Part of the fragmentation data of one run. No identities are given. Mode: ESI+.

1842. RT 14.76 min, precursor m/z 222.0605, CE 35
ms2 <- data.frame(moz = c(112.9908, 169.0426, 186.8790, 203.7794),
  relInt = c(9, 10, 100, 6))

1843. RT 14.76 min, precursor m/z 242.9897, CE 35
ms2 <- data.frame(moz = c(84.9410, 129.0360, 145.0209, 196.9953, 215.0608, 225.0612),
  relInt = c(19, 26, 17, 100, 5, 10))

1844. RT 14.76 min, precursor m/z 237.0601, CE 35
ms2 <- data.frame(moz = c(151.0908, 166.0679, 167.1020, 177.0930, 180.0125, 191.0568, 192.9114, 201.0136, 204.9743, 207.0745, 209.0494, 219.0583),
  relInt = c(11, 100, 24, 4, 5, 20, 5, 4, 5, 5, 5, 34))

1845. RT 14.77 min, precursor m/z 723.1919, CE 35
ms2 <- data.frame(moz = c(381.2664, 399.1169, 527.0601, 552.2991, 563.5399, 575.2178, 591.2114, 623.1340, 625.4508, 662.9973),
  relInt = c(27, 21, 33, 26, 95, 51, 100, 51, 62, 32))

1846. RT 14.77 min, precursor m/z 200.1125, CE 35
ms2 <- data.frame(moz = c(156.0578, 181.9187, 182.9469),
  relInt = c(5, 100, 12))

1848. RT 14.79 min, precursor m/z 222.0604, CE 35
ms2 <- data.frame(moz = c(112.9429, 169.0052, 186.9825, 203.8687, 204.7753),
  relInt = c(10, 10, 100, 12, 18))

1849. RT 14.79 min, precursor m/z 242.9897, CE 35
ms2 <- data.frame(moz = c(84.9224, 129.0829, 145.0660, 168.9901, 196.0378, 197.0401, 215.1021, 223.9867, 225.0810),
  relInt = c(24, 27, 18, 4, 4, 100, 5, 5, 11))

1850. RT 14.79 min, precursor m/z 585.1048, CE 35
ms2 <- data.frame(moz = c(170.9807, 243.0505, 303.1183, 312.7363, 319.0477, 321.0890, 325.0925, 344.8849, 362.9514, 381.1382, 385.2294, 393.8620, 394.8760, 403.1476, 405.0438, 409.1374, 423.0721, 436.7286, 441.1051, 452.6886, 453.3842, 455.1508, 480.9854, 485.3776, 488.9210, 493.1074, 494.7416, 495.3422, 523.2238, 525.7858, 566.9595),
  relInt = c(6, 10, 10, 5, 8, 5, 10, 8, 7, 100, 6, 6, 5, 8, 11, 29, 31, 8, 4, 12, 17, 5, 11, 17, 13, 11, 7, 15, 7, 6, 50))

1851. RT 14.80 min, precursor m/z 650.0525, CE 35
ms2 <- data.frame(moz = c(409.9854, 518.0369, 543.2553, 619.1719, 631.1653, 632.5471),
  relInt = c(28, 58, 42, 52, 53, 100))

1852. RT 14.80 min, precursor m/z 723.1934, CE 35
ms2 <- data.frame(moz = c(303.1917, 319.0679, 321.1718, 369.2659, 381.0880, 542.5650, 588.7722, 624.7728, 632.5515, 650.8941, 663.1203, 679.2048, 705.1189),
  relInt = c(29, 68, 65, 45, 100, 50, 65, 39, 69, 29, 26, 45, 26))

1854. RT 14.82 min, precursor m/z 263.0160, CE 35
ms2 <- data.frame(moz = c(131.0860, 148.9593, 160.1234, 172.8604, 191.1402, 199.0948, 201.0189, 203.0420, 205.9324, 206.9153, 216.9444, 235.0432, 245.1483),
  relInt = c(15, 28, 5, 15, 10, 7, 6, 7, 9, 4, 100, 12, 94))

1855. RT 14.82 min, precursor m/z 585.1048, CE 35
ms2 <- data.frame(moz = c(200.9320, 229.0455, 281.3281, 300.9726, 312.9203, 320.1748, 321.1227, 336.1592, 342.8286, 353.0312, 376.0514, 377.1315, 381.1025, 386.8287, 393.2223, 403.3522, 409.3731, 423.1776, 433.2003, 435.0186, 438.0964, 449.0582, 451.1334, 453.1953, 455.1782, 476.7586, 486.9736, 493.1880, 494.6046, 495.3328, 498.8856, 505.0037, 525.1367, 549.1469, 566.3000, 567.2743),
  relInt = c(6, 8, 5, 5, 6, 6, 23, 20, 10, 7, 7, 16, 100, 10, 17, 20, 17, 50, 5, 5, 5, 9, 22, 19, 8, 7, 8, 13, 6, 14, 6, 15, 16, 9, 5, 35))

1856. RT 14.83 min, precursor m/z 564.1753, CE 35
ms2 <- data.frame(moz = c(206.9052, 251.2516, 281.3248, 313.7258, 314.9749, 336.1277, 342.9789, 359.7549, 372.2770, 376.3076, 377.7208, 392.0358, 393.0674, 396.2192, 399.0385, 412.8011, 413.9074, 429.9694, 431.1012, 465.9880, 472.6932, 502.2702, 503.0793, 506.9839, 528.1667, 546.0028),
  relInt = c(6, 7, 17, 6, 5, 7, 5, 19, 20, 5, 43, 20, 9, 8, 5, 19, 100, 35, 10, 8, 10, 6, 13, 5, 27, 58))

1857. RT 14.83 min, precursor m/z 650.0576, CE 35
ms2 <- data.frame(moz = c(187.1361, 247.1180, 271.1000, 327.1848, 446.4343, 457.0236, 469.0126, 476.0870, 503.9899, 630.9179, 631.7048),
  relInt = c(23, 45, 21, 40, 27, 52, 100, 18, 19, 45, 29))

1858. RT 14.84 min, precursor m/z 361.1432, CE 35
ms2 <- data.frame(moz = c(187.0036, 197.1269, 199.1829, 231.2208, 255.0165, 259.1039, 264.1193, 269.0241, 271.0115, 283.2226, 296.9679, 299.0575, 306.0017, 314.8124, 317.0816, 324.2893, 324.9409, 325.9103, 333.0519, 342.8663, 344.0774),
  relInt = c(6, 5, 16, 14, 9, 5, 9, 10, 14, 5, 4, 5, 4, 15, 19, 5, 23, 12, 6, 100, 9))

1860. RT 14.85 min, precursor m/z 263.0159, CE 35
ms2 <- data.frame(moz = c(131.1038, 133.0339, 148.9404, 173.0815, 203.0175, 217.0562, 219.0184, 226.9501, 235.0399, 244.1970, 245.1541, 247.1406),
  relInt = c(32, 5, 54, 7, 8, 82, 9, 6, 22, 19, 100, 6))

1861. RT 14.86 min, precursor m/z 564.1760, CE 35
ms2 <- data.frame(moz = c(173.1823, 181.0458, 233.9807, 249.0285, 255.3011, 273.2590, 330.8876, 354.1588, 359.0917, 359.8722, 371.2017, 372.3047, 377.7103, 378.3183, 382.1082, 384.0751, 395.9390, 402.1632, 413.0254, 413.8765, 429.8304, 496.8348, 528.5214, 544.8343, 546.6730),
  relInt = c(12, 8, 5, 6, 29, 7, 10, 9, 12, 56, 20, 8, 25, 17, 8, 15, 54, 11, 24, 100, 18, 19, 11, 17, 16))

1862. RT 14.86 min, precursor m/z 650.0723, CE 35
ms2 <- data.frame(moz = c(308.2043, 309.2144, 445.2179, 451.2715, 474.1107, 499.9078, 527.6919, 613.7175, 631.5443),
  relInt = c(33, 25, 42, 32, 52, 79, 100, 22, 22))

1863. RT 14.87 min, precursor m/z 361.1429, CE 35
ms2 <- data.frame(moz = c(181.0441, 199.1052, 212.8887, 231.2227, 245.0736, 269.1315, 270.8912, 285.1394, 286.9722, 298.9383, 301.2283, 306.7539, 308.1376, 314.7429, 316.9996, 323.8847, 324.9774, 325.9661, 333.2365, 342.8208, 343.9388),
  relInt = c(5, 33, 7, 15, 10, 8, 17, 4, 4, 7, 14, 4, 8, 8, 13, 5, 25, 20, 4, 100, 12))

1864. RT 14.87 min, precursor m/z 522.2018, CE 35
ms2 <- data.frame(moz = c(231.0685, 305.8624, 307.1540, 313.1492, 324.9517, 330.2764, 338.9026, 339.9880, 340.7695, 342.0145, 342.7648, 360.0505, 373.8251, 382.1281, 388.3991, 424.2641, 427.2466, 435.7583, 450.3533, 461.0338, 468.9284, 485.5887, 486.5779, 492.4561, 495.8766, 504.3589, 505.0566),
  relInt = c(14, 8, 17, 17, 100, 12, 10, 24, 33, 6, 82, 8, 12, 14, 11, 25, 23, 23, 9, 9, 10, 8, 20, 11, 36, 94, 13))

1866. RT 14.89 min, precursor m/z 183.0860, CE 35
ms2 <- data.frame(moz = c(68.9359, 98.9737, 128.9460, 146.9452, 164.9740),
  relInt = c(4, 4, 11, 64, 100))

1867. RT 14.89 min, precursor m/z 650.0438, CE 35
ms2 <- data.frame(moz = c(388.6826, 403.1906, 443.2197, 445.1535, 487.3248, 487.9495, 498.9061, 517.1497, 593.1046),
  relInt = c(54, 39, 86, 27, 71, 37, 100, 68, 46))

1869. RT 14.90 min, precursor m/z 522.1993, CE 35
ms2 <- data.frame(moz = c(162.9976, 270.2325, 276.7053, 288.7842, 323.3521, 324.9802, 329.1479, 338.0568, 342.0494, 343.0639, 351.4225, 368.0135, 374.3185, 408.0148, 415.3315, 423.9130, 442.4496, 454.4459, 460.0873, 486.1052, 503.3349, 504.0625, 504.8902, 506.4070),
  relInt = c(19, 11, 8, 5, 4, 100, 4, 5, 11, 38, 6, 5, 5, 6, 6, 12, 14, 9, 4, 19, 30, 59, 38, 5))

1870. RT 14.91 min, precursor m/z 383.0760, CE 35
ms2 <- data.frame(moz = c(162.9643, 180.8826, 203.0469, 217.0417, 221.0683, 235.1118, 237.0457, 249.0737, 253.0263, 292.9443, 307.1410, 311.1744, 321.1110, 337.2410, 347.0497, 365.0869),
  relInt = c(10, 16, 10, 9, 20, 22, 10, 4, 100, 7, 10, 6, 8, 8, 6, 63))

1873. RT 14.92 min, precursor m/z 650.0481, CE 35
ms2 <- data.frame(moz = c(307.7847, 324.9929, 440.2128, 475.6672, 481.3193, 604.0928, 631.8031, 633.2249),
  relInt = c(45, 39, 39, 96, 45, 53, 100, 63))

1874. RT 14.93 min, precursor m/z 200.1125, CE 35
ms2 <- data.frame(moz = c(181.8963, 182.9545),
  relInt = c(100, 15))

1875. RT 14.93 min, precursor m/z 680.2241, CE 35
ms2 <- data.frame(moz = c(210.8653, 229.0683, 247.1110, 255.0683, 280.7998, 287.0154, 299.0708, 305.1370, 307.0110, 309.1407, 314.8693, 322.6873, 324.6594, 339.1424, 340.6884, 364.7064, 365.3271, 397.3214, 452.9135, 470.9863, 472.7300, 488.9677, 495.8765, 496.5447, 497.9316, 508.6639, 512.2559, 530.1273, 530.7302, 547.9382, 572.9551, 645.2481, 659.2997, 661.0580, 662.0465, 662.7254),
  relInt = c(13, 30, 7, 6, 29, 9, 28, 11, 45, 9, 5, 26, 23, 8, 4, 100, 18, 7, 17, 35, 34, 23, 6, 8, 10, 17, 14, 6, 21, 9, 8, 18, 8, 7, 45, 92))

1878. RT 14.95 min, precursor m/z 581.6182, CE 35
ms2 <- data.frame(moz = c(175.1608, 185.0203, 233.0495, 239.1248, 247.1437, 271.3079, 284.7163, 289.1249, 294.2213, 317.3159, 318.9726, 335.0917, 356.8797, 369.1756, 370.8505, 373.0797, 389.2845, 401.0303, 408.8101, 417.7465, 419.1387, 429.1524, 431.1697, 447.0974, 458.9185, 483.2070, 489.7563, 491.1982, 522.0750, 527.4384, 536.1823, 545.2645, 561.1662, 563.1419, 564.2188),
  relInt = c(18, 20, 22, 28, 13, 10, 16, 25, 10, 9, 17, 42, 11, 14, 53, 40, 27, 100, 21, 15, 19, 25, 12, 46, 23, 26, 26, 34, 16, 15, 31, 13, 14, 56, 59))

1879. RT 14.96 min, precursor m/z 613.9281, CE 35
ms2 <- data.frame(moz = c(269.0664, 407.2190, 408.9302, 420.7772, 422.2258, 432.1513, 440.0649, 479.0609, 480.4819, 481.2891, 484.3829, 522.7264, 553.4658, 569.8798, 595.3243, 596.3524, 600.9424),
  relInt = c(25, 15, 53, 15, 27, 46, 13, 12, 23, 17, 30, 54, 35, 21, 33, 100, 83))

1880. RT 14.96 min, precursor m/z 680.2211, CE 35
ms2 <- data.frame(moz = c(255.2250, 262.2657, 280.9293, 288.8257, 297.7132, 298.7978, 307.0551, 322.9814, 336.0031, 336.7144, 338.6949, 340.1151, 347.1539, 356.7137, 364.0021, 450.3882, 453.1068, 454.5026, 460.7788, 469.7673, 471.2926, 488.8917, 496.1599, 496.9033, 498.2717, 512.4037, 529.6693, 543.9846, 592.2112, 626.3429, 644.7631, 661.9948, 662.6382),
  relInt = c(17, 25, 44, 6, 5, 62, 72, 16, 8, 6, 17, 10, 15, 4, 13, 8, 6, 37, 24, 14, 9, 26, 17, 5, 5, 15, 24, 6, 10, 5, 15, 54, 100))

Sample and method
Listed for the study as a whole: Petroselinum crispum, blank sample
Instrument: LTQ-FT (Thermo Fisher Scientific)
This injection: organism: Petroselinum crispum; tissue: shoot; treatment: greenhouse grown, 15N labeled; cultivar: Paramount
Study: LC-MS analysis of parsley
